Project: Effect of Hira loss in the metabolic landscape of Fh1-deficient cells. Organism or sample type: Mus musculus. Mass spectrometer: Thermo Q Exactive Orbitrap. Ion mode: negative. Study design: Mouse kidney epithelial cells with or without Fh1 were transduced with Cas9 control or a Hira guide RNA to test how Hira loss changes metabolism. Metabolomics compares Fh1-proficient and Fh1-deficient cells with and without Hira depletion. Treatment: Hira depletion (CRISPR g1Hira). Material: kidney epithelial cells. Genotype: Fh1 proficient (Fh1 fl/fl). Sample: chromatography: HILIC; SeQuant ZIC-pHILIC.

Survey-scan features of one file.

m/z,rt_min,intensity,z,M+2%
374.145,1.60,2.3e5,-,-
255.088,1.60,1.9e5,-,-
283.083,1.60,1.8e5,-,-
219.088,1.60,1.6e5,-,-
215.129,1.60,1.6e5,-,-
154.064,1.60,1.6e5,-,-
306.077,1.60,1.5e5,-,-
186.077,1.60,1.5e5,-,-
145.014,1.60,1.2e5,-,-
271.083,1.60,1.1e5,-,-
310.130,1.62,1.2e6,-,-
184.079,1.62,6.5e5,-,-
187.061,1.62,6.4e5,-,-
394.171,1.62,4.5e5,-,-
189.041,1.62,3.3e5,-,-
366.167,1.62,3.0e5,-,-
203.050,1.62,2.8e5,-,-
191.020,1.62,1.7e5,-,-
172.062,1.62,1.6e5,-,-
92.022,1.62,1.4e5,-,-
237.092,1.62,1.4e5,-,-
136.071,1.62,1.3e5,-,-
268.120,1.62,1.2e5,-,-
167.054,1.62,1.1e5,-,-
176.039,1.64,1.2e6,1,-
147.030,1.64,1.2e6,-,-
229.072,1.64,6.2e5,-,-
217.120,1.64,5.9e5,-,-
244.120,1.64,5.1e5,-,-
187.109,1.64,4.8e5,-,-
201.088,1.64,4.4e5,-,-
153.072,1.64,2.4e5,-,-
203.057,1.64,2.1e5,-,-
205.065,1.64,2.1e5,-,-
308.058,1.64,1.9e5,-,-
141.003,1.64,1.1e5,-,-
96.970,1.66,6.8e5,-,-
80.965,1.66,3.4e5,-,-
127.040,1.66,1.6e5,-,-
146.028,1.66,1.5e5,-,-
